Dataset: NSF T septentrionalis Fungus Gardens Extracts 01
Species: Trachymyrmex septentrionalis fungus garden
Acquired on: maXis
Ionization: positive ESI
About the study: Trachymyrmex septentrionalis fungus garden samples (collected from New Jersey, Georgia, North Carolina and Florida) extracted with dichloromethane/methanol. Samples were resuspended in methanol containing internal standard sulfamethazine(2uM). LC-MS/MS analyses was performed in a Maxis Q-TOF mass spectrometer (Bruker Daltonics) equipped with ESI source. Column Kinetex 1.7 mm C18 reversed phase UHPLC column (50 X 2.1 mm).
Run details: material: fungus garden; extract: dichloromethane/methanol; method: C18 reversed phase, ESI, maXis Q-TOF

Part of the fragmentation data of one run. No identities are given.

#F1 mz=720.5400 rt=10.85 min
MZ	Relative intensity
236.1568	0.06
286.1531	0.06
309.2302	0.07
312.2910	0.07
324.1401	0.15
325.2433	0.06
373.2523	0.06
390.2596	0.08
412.2304	0.09
420.0210	0.07
424.2573	0.06
436.2696	0.06
453.2131	0.16
496.2789	0.13
548.3860	0.19
549.4139	0.07
579.3636	0.40
583.4555	0.06
593.3868	0.06
607.3774	0.06
608.4163	0.57
609.4162	0.22
610.4270	0.09
703.4908	0.06
704.4834	0.06
705.4987	0.43
706.4963	0.18
720.5406	1.00

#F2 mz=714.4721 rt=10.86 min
MZ	Relative intensity
175.1478	0.04
192.1013	0.06
225.0826	0.04
245.1951	0.04
245.2377	0.06
265.0852	0.06
282.2784	0.04
283.2627	0.07
284.2665	0.10
295.1710	0.04
299.2792	0.05
300.2928	0.05
310.2804	0.04
377.3197	0.06
379.3419	0.04
393.3633	0.04
433.3118	0.09
451.3002	0.04
560.4914	0.04
573.4879	0.20
574.4800	0.04
575.5005	0.05
618.4063	0.04
621.4205	0.04
656.5632	0.04
697.5444	0.04
711.4615	0.05
714.4684	1.00

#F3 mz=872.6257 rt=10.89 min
MZ	Relative intensity
191.1368	0.06
227.0363	0.07
275.9644	0.07
276.1670	0.09
277.9727	0.07
283.1357	0.08
290.1774	0.08
293.9770	0.06
307.2007	0.11
362.1570	0.12
374.2865	0.08
380.1886	0.11
381.1834	0.07
400.2425	0.06
406.0158	0.11
419.2253	0.06
436.2394	0.07
560.2187	0.08
575.5160	0.06
588.2258	0.08
600.5096	0.06
700.5107	0.08
706.5846	0.08
744.4830	0.09
803.5443	0.07
812.6001	0.16
870.5999	0.22
872.6244	1.00

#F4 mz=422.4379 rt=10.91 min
MZ	Relative intensity
259.2053	0.07
265.0294	0.08
284.2888	0.05
287.7205	0.04
339.1866	0.03
340.3573	1.00
341.1960	0.06
341.3585	0.26
342.3792	0.06
354.2024	0.10
422.4378	0.30

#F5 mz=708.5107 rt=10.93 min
MZ	Relative intensity
192.9194	0.04
327.0782	0.16
328.0820	0.08
377.3262	0.07
409.3816	0.05
425.3091	0.04
434.3094	0.04
439.2094	0.12
440.2165	0.04
453.2145	0.28
454.2180	0.05
454.2565	0.05
565.3434	0.48
566.3510	0.16
577.3496	0.03
579.3591	0.35
580.3693	0.21
581.3746	0.07
581.4274	0.03
583.2809	0.04
593.3749	0.05
691.4806	1.00
692.4835	0.38
693.5028	0.09
694.5065	0.04
704.4862	0.04
705.4989	0.08
706.5151	0.10

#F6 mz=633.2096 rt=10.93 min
MZ	Relative intensity
230.0172	0.14
243.1709	0.50
259.1535	0.25
260.1524	0.15
262.2126	0.17
271.2415	0.17
285.0008	0.20
295.1505	0.15
297.2341	0.13
299.2391	0.22
340.0900	0.14
354.0997	1.00
358.0690	0.14
376.3265	0.16
396.1432	0.24
397.1467	0.14
402.3729	0.21
410.1601	0.56
435.2545	0.13
438.2336	0.20
446.1072	0.18
466.2202	0.67
467.2197	0.26
468.2256	0.40
586.5417	0.18
631.4856	0.29
631.5353	0.17
633.2118	0.48

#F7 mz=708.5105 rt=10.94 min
MZ	Relative intensity
260.0327	0.04
277.1849	0.04
295.1602	0.05
327.0741	0.05
364.1779	0.04
377.3133	0.06
393.3195	0.06
411.3168	0.09
429.3296	0.04
439.2086	0.08
440.2060	0.08
453.2191	0.33
467.2165	0.04
565.3449	0.37
566.3445	0.20
567.3513	0.04
579.3583	0.36
580.3604	0.31
662.8195	0.04
675.0654	0.04
691.4824	1.00
692.4841	0.37
693.4852	0.15
704.5395	0.05
705.4969	0.16
705.6348	0.05
706.5160	0.11
708.5065	0.07

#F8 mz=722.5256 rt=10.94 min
MZ	Relative intensity
203.1247	0.05
216.1357	0.05
277.1582	0.08
278.1614	0.05
295.1743	0.07
327.0783	0.07
337.2390	0.07
372.2521	0.06
450.2801	0.05
453.2191	0.25
454.2439	0.05
496.2907	0.09
503.3512	0.05
563.5220	0.07
565.3705	0.06
579.3575	0.34
580.3649	0.25
581.3792	0.12
608.4150	0.09
609.4196	0.11
703.4811	0.07
704.4890	0.07
705.5006	1.00
706.5061	0.44
707.5222	0.09
709.3820	0.06
720.4395	0.05
720.5398	0.35

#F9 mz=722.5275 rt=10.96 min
MZ	Relative intensity
190.1356	0.05
289.9868	0.04
295.1661	0.07
306.1327	0.05
321.1527	0.04
327.0794	0.14
372.2485	0.10
418.2574	0.07
450.2710	0.04
453.2222	0.14
454.2205	0.10
496.2956	0.18
577.3485	0.06
579.3564	0.42
580.3626	0.26
581.3677	0.06
583.3411	0.07
583.4625	0.06
608.4123	0.15
609.4116	0.14
685.4575	0.04
685.6479	0.05
703.4857	0.15
705.5013	1.00
706.5024	0.45
706.6892	0.05
707.5013	0.09
720.5345	0.32

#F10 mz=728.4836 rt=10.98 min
MZ	Relative intensity
197.0731	0.04
216.1694	0.05
235.1149	0.06
244.1141	0.05
276.1250	0.04
283.2086	0.04
297.2834	0.05
308.2887	0.04
370.0543	0.04
373.2105	0.04
374.2267	0.04
406.3099	0.04
427.1939	0.04
562.5034	0.05
563.4763	0.04
567.3409	0.05
584.4637	0.04
589.5126	0.05
589.5616	0.06
591.5214	0.05
615.4863	0.04
671.4858	0.04
683.5604	0.04
708.6881	0.04
725.5181	0.08
725.6096	0.05
726.5374	0.19
728.4861	1.00

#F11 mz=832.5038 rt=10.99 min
MZ	Relative intensity
177.9991	0.05
236.0276	0.38
241.1130	0.07
283.2631	0.06
309.2756	0.08
318.1265	0.07
353.7718	0.10
415.2471	0.08
441.2457	0.08
475.1757	0.05
493.2505	0.05
530.2858	0.05
554.2914	0.13
577.2784	0.07
579.3746	0.06
599.5084	0.08
602.5613	0.06
607.4895	0.05
615.4285	0.07
627.4720	0.06
691.6288	0.05
705.4993	0.10
719.4577	0.05
774.3596	0.09
775.5564	0.05
829.6149	0.09
830.5780	0.05
832.5063	1.00

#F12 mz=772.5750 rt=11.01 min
MZ	Relative intensity
184.0778	0.23
185.0766	0.14
195.0064	0.24
209.1128	0.16
304.1128	0.18
354.2242	0.21
355.0677	0.22
390.2401	0.15
391.2770	0.25
410.2693	0.16
424.2619	0.20
443.2323	0.17
514.4273	0.16
519.3689	0.33
520.3798	0.16
536.8688	0.17
562.4913	0.18
577.5130	0.23
582.3601	0.14
588.3256	0.21
603.5601	0.17
606.5715	0.15
629.5375	0.15
713.4730	0.36
734.3231	0.19
736.4954	0.19
769.5330	0.29
772.5718	1.00

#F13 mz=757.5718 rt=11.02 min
MZ	Relative intensity
184.0713	0.21
185.0718	0.04
191.1494	0.05
207.0991	0.08
253.1136	0.03
264.1176	0.04
299.1366	0.04
330.2445	0.04
339.2888	0.05
351.3023	0.03
353.1731	0.03
412.2973	0.03
431.2656	0.03
474.3656	0.03
476.3076	0.03
481.3798	0.03
516.3790	0.07
545.3745	0.03
596.9879	0.03
645.4394	0.08
656.4994	0.03
671.4923	0.03
713.4659	0.03
725.5642	0.03
754.0477	0.03
755.5351	0.03
755.5920	0.08
757.5667	1.00

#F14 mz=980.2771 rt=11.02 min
MZ	Relative intensity
175.1103	0.14
221.0870	0.33
223.0576	0.17
225.0402	0.12
236.0249	0.12
239.0954	0.54
281.0521	0.25
284.0353	0.12
285.0014	0.13
295.1040	0.24
299.0613	0.51
341.0124	0.13
355.0691	1.00
356.0702	0.23
357.0642	0.17
357.9336	0.12
359.0204	0.36
360.0353	0.14
361.0201	0.19
362.0208	0.20
415.0363	0.44
416.0344	0.23
417.1918	0.13
429.0850	0.46
431.0864	0.23
493.0226	0.12
503.1088	0.28
667.8049	0.18

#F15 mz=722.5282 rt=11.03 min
MZ	Relative intensity
231.1703	0.02
271.1096	0.03
327.0775	0.06
340.2614	0.03
347.1839	0.02
365.1488	0.02
392.2859	0.06
393.3230	0.03
453.2181	0.36
454.2339	0.06
469.2453	0.03
504.4202	0.03
505.3283	0.03
561.4829	0.04
577.3598	0.02
578.3510	0.02
579.3573	0.78
580.3625	0.26
581.3613	0.06
583.3515	0.16
703.4858	0.06
704.4907	0.03
705.5023	1.00
706.5041	0.49
707.5040	0.24
718.6671	0.02
719.5663	0.04
720.5352	0.06

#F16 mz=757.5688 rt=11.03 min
MZ	Relative intensity
184.0725	0.17
185.0675	0.03
216.0426	0.04
254.1077	0.02
257.2285	0.03
265.1099	0.05
271.1140	0.02
299.1208	0.02
303.2291	0.03
311.1161	0.03
382.2685	0.03
413.3780	0.02
420.1586	0.03
453.2831	0.02
484.2467	0.02
515.3796	0.02
516.3770	0.02
516.4403	0.02
627.4929	0.03
628.4716	0.02
645.4562	0.08
689.5546	0.02
712.3886	0.02
712.5513	0.02
753.4791	0.03
754.7225	0.03
755.5711	0.04
757.5670	1.00

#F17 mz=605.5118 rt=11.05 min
MZ	Relative intensity
177.1312	0.50
191.0540	0.56
247.2062	0.44
263.1692	0.36
264.1721	0.31
273.1181	0.81
310.3127	0.61
321.2350	0.38
323.1911	1.00
327.2252	0.37
349.1631	0.39
381.3689	0.56
388.2068	0.16
402.2683	0.40
440.4052	0.42
520.3488	0.53
546.4874	0.30
547.5683	0.22
575.5812	0.60
587.3066	0.29
602.3270	0.46
602.4906	0.30
603.3763	0.28
603.4049	0.62
603.4492	0.41

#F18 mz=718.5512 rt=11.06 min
MZ	Relative intensity
173.1322	0.06
191.1458	0.27
192.1503	0.04
215.0481	0.25
216.0515	0.04
245.2296	0.05
250.0477	0.04
271.1096	0.25
272.1055	0.05
298.2679	0.05
309.0940	0.16
327.0894	0.16
361.2189	0.05
365.1507	0.05
366.1523	0.06
383.1641	0.12
453.1532	0.04
453.2195	0.34
577.5108	0.05
579.3629	0.61
583.3503	0.05
651.3975	0.05
703.4890	0.15
705.5016	1.00
714.4740	0.05
715.4783	0.09
716.5423	0.07
716.5817	0.05

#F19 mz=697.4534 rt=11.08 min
MZ	Relative intensity
182.1991	0.13
191.1409	0.26
207.1484	0.11
211.1493	0.13
261.1852	0.21
281.2470	0.16
305.1743	0.15
306.3231	0.11
394.3029	0.15
395.3000	0.12
439.1917	0.11
568.3441	0.12
576.5109	0.15
580.3525	0.17
597.4938	0.23
605.3430	0.18
626.0186	0.15
631.4202	0.17
639.2696	0.17
639.4936	1.00
640.5015	0.29
641.5242	0.13
648.3676	0.14
653.4667	0.11
695.0012	0.12
695.5390	0.13
695.5810	0.15
695.7122	0.11

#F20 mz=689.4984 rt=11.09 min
MZ	Relative intensity
195.0630	0.04
197.0840	0.04
224.0684	0.03
241.0706	0.10
242.0729	0.04
259.0856	0.05
279.0537	0.03
309.2744	0.03
327.0770	0.03
328.1726	0.03
357.1949	0.03
376.2626	0.03
384.3272	0.03
390.2716	0.03
409.3095	0.03
439.2112	0.05
453.2149	0.06
466.2584	0.05
566.3503	0.04
569.5394	0.03
575.4523	0.03
576.5190	0.04
577.3682	0.38
578.3716	0.07
579.3817	0.06
642.5714	0.03
687.5868	0.03
689.5001	1.00

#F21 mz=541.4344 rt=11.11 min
MZ	Relative intensity
201.0821	0.11
232.9770	0.13
245.1379	0.06
261.1234	0.26
262.1340	0.13
277.1915	0.05
305.2679	0.11
311.1596	0.06
330.2863	0.19
362.3387	0.11
374.2549	0.10
376.2270	0.11
401.2811	1.00
402.2764	0.19
419.2921	0.09
433.3232	0.08
463.2870	0.10
515.4483	0.07
521.3472	0.09
533.3843	0.06
539.3043	0.15
539.4016	0.20
539.4496	0.16
541.4308	0.76

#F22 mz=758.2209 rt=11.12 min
MZ	Relative intensity
184.0733	0.50
221.0823	0.10
225.0441	0.39
239.0944	0.22
281.0501	0.32
282.0565	0.12
283.0443	0.13
285.0072	0.24
295.1004	0.12
299.0610	1.00
300.0607	0.20
301.0555	0.16
341.0182	0.27
342.0203	0.09
355.0700	0.21
356.0708	0.17
357.0630	0.12
359.0246	0.62
360.0268	0.37
415.0365	0.67
416.0373	0.24
417.0501	0.10
429.0878	0.18
430.0859	0.14
474.9944	0.12
503.1008	0.17
639.4865	0.15
725.5598	0.09

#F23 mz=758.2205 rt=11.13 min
MZ	Relative intensity
184.0697	0.23
207.0329	0.08
221.0833	0.08
225.0416	0.23
227.0231	0.08
239.0940	0.28
281.0525	0.37
283.0421	0.09
285.0080	0.10
299.0615	1.00
300.0632	0.27
301.0620	0.12
341.0196	0.29
343.0115	0.11
355.0714	0.35
356.0699	0.08
359.0281	0.46
360.0291	0.17
361.0230	0.18
415.0385	0.39
416.0340	0.17
417.0294	0.07
418.9958	0.11
429.0854	0.22
430.0842	0.12
475.0060	0.08
503.1060	0.09
639.5078	0.15

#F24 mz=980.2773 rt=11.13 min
MZ	Relative intensity
207.0307	0.09
222.0809	0.14
225.0414	0.40
239.0952	0.69
240.0965	0.24
241.0888	0.15
281.0495	0.22
282.0552	0.14
295.1025	0.11
296.1046	0.10
299.0611	0.73
300.0593	0.29
341.0106	0.33
343.0176	0.13
355.0706	1.00
356.0752	0.13
359.0265	0.24
360.0266	0.26
361.0318	0.21
373.0729	0.09
415.0408	0.50
416.0325	0.18
417.0589	0.09
429.0870	0.79
430.0874	0.22
431.0829	0.17
503.1044	0.24
504.1238	0.24

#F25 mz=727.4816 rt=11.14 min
MZ	Relative intensity
197.0784	0.01
235.1055	0.02
236.1038	0.01
257.2400	0.01
261.1100	0.01
295.1707	0.01
433.2969	0.01
439.3443	0.01
447.2899	0.01
453.2218	0.01
454.2181	0.01
454.2905	0.01
455.2164	0.01
561.3369	0.01
562.5114	0.01
579.3578	0.01
580.3646	0.05
581.3702	0.01
583.3621	0.01
603.5248	0.01
706.5146	0.02
707.5016	0.06
708.5120	0.02
724.4896	0.01
724.6149	0.01
725.4825	0.03
725.5447	0.01
727.4827	1.00

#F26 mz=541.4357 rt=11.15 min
MZ	Relative intensity
237.1116	0.09
256.2661	0.10
261.1237	0.48
262.1310	0.10
275.1336	0.10
279.1356	0.10
283.2848	0.07
284.3152	0.11
401.2766	0.80
401.7675	0.04
401.9404	0.05
402.1775	0.05
402.2806	0.41
403.2896	0.09
407.1763	0.05
416.3024	0.12
425.7530	0.05
447.2023	0.07
486.4308	0.08
497.3466	0.10
522.5087	0.09
523.5196	0.05
524.4387	0.09
539.4010	0.17
541.4414	1.00

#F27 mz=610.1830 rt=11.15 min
MZ	Relative intensity
221.0854	0.17
239.0938	0.27
240.0966	0.13
247.1997	0.06
267.0002	0.30
281.0547	0.10
283.0471	0.06
285.0113	0.43
286.0106	0.17
287.0174	0.11
299.0642	0.23
301.0672	0.08
302.0684	0.06
303.0219	0.15
344.9760	0.18
355.0688	1.00
356.0685	0.42
356.1185	0.10
357.0694	0.32
359.0317	0.06
373.0854	0.09
400.9849	0.08
402.9854	0.06
415.0318	0.09
418.9898	0.30
419.9911	0.11
420.9934	0.11
489.0647	0.07

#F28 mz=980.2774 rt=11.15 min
MZ	Relative intensity
207.0348	0.16
221.0849	0.33
226.0444	0.14
239.0627	0.15
239.0944	0.63
240.0975	0.30
281.0542	0.14
295.1115	0.14
299.0634	0.71
342.0195	0.18
347.9640	0.18
355.0710	0.53
356.0727	0.37
357.0773	0.16
359.0271	0.71
360.0263	0.21
415.0404	0.33
416.0499	0.22
417.0325	0.19
429.0895	1.00
430.0896	0.41
431.0822	0.28
431.1181	0.19
434.0590	0.18
489.0481	0.17
503.1039	0.32
504.1201	0.34
505.1399	0.19

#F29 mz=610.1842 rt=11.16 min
MZ	Relative intensity
221.0836	0.16
239.0933	0.56
240.0950	0.17
267.0014	0.21
268.9808	0.07
281.0508	0.11
285.0092	0.46
286.0081	0.09
287.0085	0.07
299.0611	0.35
300.0617	0.18
301.0568	0.07
303.0227	0.09
344.9749	0.11
355.0702	1.00
356.0700	0.35
357.0676	0.19
373.0809	0.07
375.0781	0.04
400.9845	0.16
401.9885	0.05
402.9769	0.04
415.0389	0.13
416.0400	0.04
417.0395	0.04
418.9938	0.25
419.9956	0.11
489.0523	0.04

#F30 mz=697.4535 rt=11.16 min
MZ	Relative intensity
207.0645	0.05
218.1138	0.06
231.0925	0.06
266.1870	0.07
301.2108	0.05
325.2038	0.08
339.1619	0.06
359.2462	0.06
367.2960	0.05
377.2993	0.07
391.2760	0.06
397.3500	0.05
414.2990	0.08
423.3255	0.05
426.3101	0.05
575.5054	0.07
576.5176	0.12
590.3663	0.06
598.5073	0.07
613.4814	0.06
626.5842	0.05
633.4199	0.05
639.4963	1.00
640.5004	0.56
640.6052	0.05
641.5068	0.12
694.4107	0.08
694.5865	0.07

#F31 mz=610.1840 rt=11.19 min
MZ	Relative intensity
221.0845	0.11
225.0411	0.07
239.0947	0.39
240.0948	0.06
241.0948	0.05
266.9992	0.13
268.9797	0.11
281.0485	0.14
283.0321	0.06
285.0106	0.52
286.0098	0.07
287.0088	0.05
299.0611	0.46
300.0613	0.11
301.0598	0.07
303.0216	0.08
326.9633	0.06
344.9749	0.08
355.0701	1.00
356.0696	0.47
357.0664	0.15
373.0791	0.06
400.9838	0.13
402.9818	0.06
415.0363	0.14
416.0393	0.06
418.9944	0.15
419.9951	0.07

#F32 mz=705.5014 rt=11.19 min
MZ	Relative intensity
217.1235	0.08
245.1151	0.10
286.1530	0.13
304.1536	0.17
322.1638	0.19
327.0750	0.36
328.0832	0.06
350.1655	0.15
425.3258	0.05
434.2890	0.23
435.2904	0.06
453.2200	0.36
454.2181	0.17
462.2866	0.12
480.2935	0.06
562.4832	0.07
565.3423	0.15
579.3589	1.00
580.3588	0.45
581.3751	0.07
589.4827	0.05
590.5062	0.06
592.4097	0.08
593.3637	0.07
639.4971	0.16
691.4750	0.06
703.5530	0.38
705.5021	0.94

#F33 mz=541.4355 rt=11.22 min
MZ	Relative intensity
199.1474	0.06
209.0033	0.06
247.0241	0.06
248.1116	0.06
261.1190	0.19
267.1472	0.10
282.2827	0.07
284.2871	0.06
305.1979	0.09
336.1751	0.04
348.2998	0.11
357.3102	0.05
383.1476	0.05
401.2776	0.50
402.2831	0.38
403.2960	0.05
404.3628	0.04
419.2942	0.11
478.4809	0.03
482.2178	0.08
523.5253	0.06
539.2458	0.04
539.3587	0.07
539.3940	0.03
539.5562	0.05
541.4294	1.00

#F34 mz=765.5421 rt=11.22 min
MZ	Relative intensity
184.0763	0.08
299.0597	0.04
305.0943	0.04
327.0719	0.05
361.0344	0.04
453.2171	0.10
454.2202	0.04
458.2426	0.05
470.2745	0.04
471.0388	0.05
565.4936	0.04
579.3596	0.46
580.3622	0.24
581.3668	0.05
582.3632	0.05
599.4984	0.06
621.4921	0.12
622.4833	0.04
623.4841	0.05
639.4900	0.06
705.5008	1.00
706.5026	0.51
707.5038	0.18
723.4989	0.05
725.5542	0.07
727.4835	0.05
763.4819	0.05
765.5450	0.18

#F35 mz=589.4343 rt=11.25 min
MZ	Relative intensity
309.1347	0.10
409.0764	0.13
449.2755	1.00
450.2800	0.16
532.1983	0.11
557.2949	0.08
574.4548	0.15
580.2023	0.05
587.4605	0.22
587.5611	0.16
589.4398	0.62

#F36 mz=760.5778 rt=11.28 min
MZ	Relative intensity
184.0736	1.00
190.1041	0.08
223.0827	0.06
225.0395	0.11
227.1420	0.07
239.0904	0.15
297.2976	0.09
320.2268	0.06
341.0121	0.08
357.0717	0.07
359.0264	0.12
385.3289	0.08
387.2679	0.06
453.2135	0.14
478.0200	0.07
517.3390	0.08
554.3643	0.09
579.3633	0.35
599.5060	0.12
600.5031	0.07
621.4872	0.24
622.4927	0.12
705.4996	0.28
706.4861	0.07
716.4832	0.11
719.4644	0.08
725.5435	0.26
726.5389	0.08

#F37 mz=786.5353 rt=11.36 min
MZ	Relative intensity
184.0737	0.57
223.0953	0.08
267.1783	0.11
408.2117	0.09
495.2653	0.47
496.2575	0.08
496.2840	0.08
551.3253	1.00
552.3271	0.44
576.5196	0.09
579.3579	0.08
607.3906	0.96
608.3980	0.42
609.4285	0.14
610.4149	0.10
621.3845	0.09
663.4521	0.27
663.7516	0.08
664.3309	0.08
664.4521	0.24
665.4738	0.17
666.3102	0.10
705.5095	0.08
727.4930	0.21
728.4773	0.17
728.5201	0.11
782.5483	0.11
784.1223	0.16

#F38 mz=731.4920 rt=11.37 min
MZ	Relative intensity
205.2023	0.05
237.1055	0.05
455.1980	0.05
495.2656	0.06
496.2641	0.11
551.3246	0.06
552.3306	0.10
607.3952	0.11
647.4290	0.24
648.4285	0.10
662.4555	0.04
663.4437	0.07
686.4340	0.37
687.4404	0.50
688.4509	0.08
690.4425	0.04
691.9350	0.07
692.4088	0.06
693.4094	0.12
693.9199	0.04
704.3475	0.10
720.3854	0.11
722.3893	0.06
723.3881	0.05
727.4791	0.43
727.7604	0.05
728.4891	1.00
729.4868	0.58

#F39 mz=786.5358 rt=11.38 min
MZ	Relative intensity
167.0231	0.08
184.0733	0.85
184.1532	0.07
275.0695	0.09
337.2661	0.08
379.3025	0.07
495.2633	0.50
496.2685	0.24
551.3328	0.95
552.3301	0.61
553.3322	0.13
575.4987	0.19
576.5226	0.14
579.3624	0.08
600.5074	0.09
607.3909	1.00
607.6790	0.07
608.3937	0.54
609.4052	0.12
663.4563	0.56
664.3295	0.11
664.4584	0.14
699.2980	0.09
727.4814	0.25
727.5208	0.16
728.4846	0.12
729.5151	0.14
783.4144	0.08

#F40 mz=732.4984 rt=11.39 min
MZ	Relative intensity
236.1068	0.05
293.9789	0.06
319.2220	0.05
334.2010	0.05
460.2771	0.06
494.2375	0.05
495.2651	0.07
496.2694	0.08
551.3225	0.18
553.3301	0.05
593.3582	0.05
607.3954	0.13
608.4115	0.05
647.4246	0.08
648.4243	0.07
663.4607	0.08
664.3164	0.06
664.4552	0.05
686.4476	0.06
687.4476	0.12
688.4381	0.07
719.4925	0.06
720.3913	0.05
721.3760	0.05
722.3795	0.06
728.4889	0.94
729.4933	1.00
730.4966	0.13

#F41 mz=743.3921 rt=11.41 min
MZ	Relative intensity
165.0976	0.10
209.0811	0.08
219.1037	0.13
263.2392	0.10
429.2858	0.07
495.2638	0.11
551.3323	0.18
553.3319	0.09
554.3365	0.09
579.5352	0.08
590.4882	0.07
599.5092	0.20
600.5178	0.14
603.4110	0.08
605.5586	0.10
607.3867	0.10
631.5340	0.07
663.4579	0.07
677.4551	0.08
685.4377	1.00
686.3480	0.08
686.4384	0.60
686.7512	0.12
687.4353	0.20
694.3762	0.08
713.5286	0.07
739.4951	0.11
741.5160	0.43

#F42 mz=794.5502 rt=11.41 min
MZ	Relative intensity
233.1781	0.12
301.2775	0.10
311.2994	0.15
351.2602	0.10
360.2582	0.09
379.1867	0.13
467.3139	0.23
495.2637	0.19
551.3304	0.69
567.0604	0.10
587.5469	0.09
595.3796	0.12
607.3901	1.00
608.3903	0.19
661.9170	0.10
663.4659	0.15
664.4510	0.08
685.4077	0.12
703.5090	0.11
706.5043	0.19
719.4924	0.10
727.4778	0.18
729.4843	0.09
749.9214	0.10
763.4489	0.08
765.4737	0.10
790.4589	0.11
792.6158	0.10

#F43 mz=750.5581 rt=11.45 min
MZ	Relative intensity
233.1882	0.10
305.0998	0.20
408.3238	0.14
409.2422	0.11
420.2983	0.13
453.2284	0.31
460.2909	0.10
469.1529	0.15
474.2568	0.09
496.2545	0.10
497.3073	0.18
551.3254	0.24
559.4067	0.12
560.5298	0.12
579.3642	0.28
585.3749	0.10
606.5438	0.11
607.4036	0.11
608.3980	0.11
663.4421	0.10
685.4147	0.12
705.5056	1.00
706.5000	0.28
706.6397	0.12
707.5178	0.22
746.4921	0.10
748.5621	0.09
748.6059	0.10

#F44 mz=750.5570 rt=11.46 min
MZ	Relative intensity
217.1042	0.14
255.2357	0.15
274.1523	0.14
281.2486	0.18
320.1504	0.11
322.2163	0.16
327.0799	0.33
335.2130	0.14
336.2270	0.11
338.6910	0.16
389.3191	0.16
495.2523	0.21
541.3153	0.13
547.3927	0.16
551.3262	0.12
552.3033	0.12
564.3870	0.12
565.3330	0.18
580.3485	0.15
583.3949	0.15
612.3939	0.16
628.5388	0.13
705.5012	1.00
706.5016	0.39
707.5076	0.13
712.5289	0.14
728.9935	0.12
747.3680	0.12

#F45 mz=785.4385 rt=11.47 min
MZ	Relative intensity
184.0728	0.72
184.1250	0.07
185.0788	0.10
185.9916	0.07
219.0918	0.06
340.1439	0.10
379.2029	0.06
433.3035	0.08
491.3783	0.08
494.6850	0.06
496.2847	0.07
551.3357	0.09
575.4963	0.19
576.5148	0.16
580.3593	0.10
600.5052	0.10
716.5636	0.09
717.6176	0.08
727.4824	1.00
728.0840	0.07
728.4772	0.46
729.4943	0.09
729.5324	0.11
730.4937	0.10
749.4922	0.07
766.6269	0.06
782.7476	0.07
783.5899	0.09

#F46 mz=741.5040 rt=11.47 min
MZ	Relative intensity
245.2351	0.08
249.2194	0.11
263.2405	0.10
309.1190	0.09
326.3167	0.17
331.2212	0.11
341.0650	0.10
347.1105	0.08
371.2177	0.07
392.2488	0.07
411.1806	0.07
444.3529	0.07
446.3023	0.10
576.5047	0.10
597.4784	0.07
599.4985	0.38
685.4420	0.11
686.4382	0.12
709.4601	0.08
720.4146	0.07
720.5307	0.09
725.5745	0.07
727.5154	0.07
737.5186	0.10
738.4980	0.07
739.0366	0.07
739.4941	0.10
741.5033	1.00

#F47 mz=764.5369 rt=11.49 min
MZ	Relative intensity
184.0745	0.03
285.2373	0.04
373.0780	0.04
388.1067	0.03
440.3426	0.03
453.2221	0.13
454.2325	0.03
487.2930	0.03
491.3342	0.04
551.3345	0.03
579.3588	0.69
580.3688	0.25
581.3654	0.08
593.3755	0.03
621.4944	0.05
622.4860	0.03
623.4645	0.03
651.4323	0.03
705.4985	1.00
706.5032	0.52
707.5257	0.06
719.4609	0.03
719.5060	0.03
727.4824	0.10
761.0545	0.03
762.4310	0.04
762.5198	0.04
764.5451	0.05

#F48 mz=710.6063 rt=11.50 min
MZ	Relative intensity
317.2038	0.16
345.1018	0.12
349.2003	0.11
377.3221	0.25
378.3232	0.50
379.3369	1.00
384.3282	0.13
399.3515	0.11
408.3188	0.14
411.3281	0.11
431.2843	0.24
434.3362	0.11
454.2197	0.17
455.2259	0.24
495.2744	0.16
551.3233	0.39
553.3320	0.11
579.3493	0.11
580.3510	0.29
581.3595	0.38
581.3986	0.24
589.4797	0.11
589.5142	0.11
607.3842	0.25
663.4653	0.15
677.6361	0.15
706.5087	0.15
707.5004	0.46

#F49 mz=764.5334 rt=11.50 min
MZ	Relative intensity
184.0722	0.09
305.1013	0.07
310.2315	0.06
319.2794	0.11
327.0695	0.08
421.2367	0.06
428.2099	0.06
429.7823	0.07
453.2175	0.47
467.2751	0.06
551.3486	0.06
579.3586	0.73
580.3594	0.34
597.3533	0.07
599.4974	0.10
600.5193	0.08
621.4739	0.12
622.4992	0.07
690.3248	0.06
705.5031	1.00
706.5027	0.43
706.6372	0.07
707.5041	0.19
708.5156	0.07
719.4478	0.09
725.5247	0.06
727.4792	0.23
761.5668	0.12

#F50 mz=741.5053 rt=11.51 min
MZ	Relative intensity
225.1076	0.06
295.1706	0.03
306.2782	0.05
319.2256	0.07
337.2638	0.04
375.2112	0.04
439.0187	0.05
501.2242	0.04
506.3278	0.04
512.3347	0.05
534.9741	0.05
538.4180	0.03
580.3662	0.04
594.3923	0.06
599.5151	0.04
600.5067	0.05
602.5089	0.04
608.3821	0.04
615.3212	0.05
638.4399	0.03
659.4370	0.10
685.4521	0.07
686.4279	0.04
720.5048	0.08
728.0167	0.05
733.2338	0.05
738.5085	0.05
741.5067	1.00

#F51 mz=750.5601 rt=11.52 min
MZ	Relative intensity
190.0950	0.14
247.2101	0.13
251.0466	0.11
297.2243	0.09
305.0999	0.11
311.2039	0.10
380.3378	0.12
393.3247	0.10
394.1842	0.10
413.2816	0.09
429.2488	0.10
447.2807	0.10
453.2209	0.08
495.2702	0.11
504.3086	0.10
547.3949	0.11
579.3611	0.21
579.4832	0.09
590.5319	0.10
615.5144	0.11
705.5033	1.00
706.5058	0.38
706.5943	0.13
711.4050	0.10
747.4457	0.11
747.4992	0.09
747.7827	0.10
748.5895	0.08
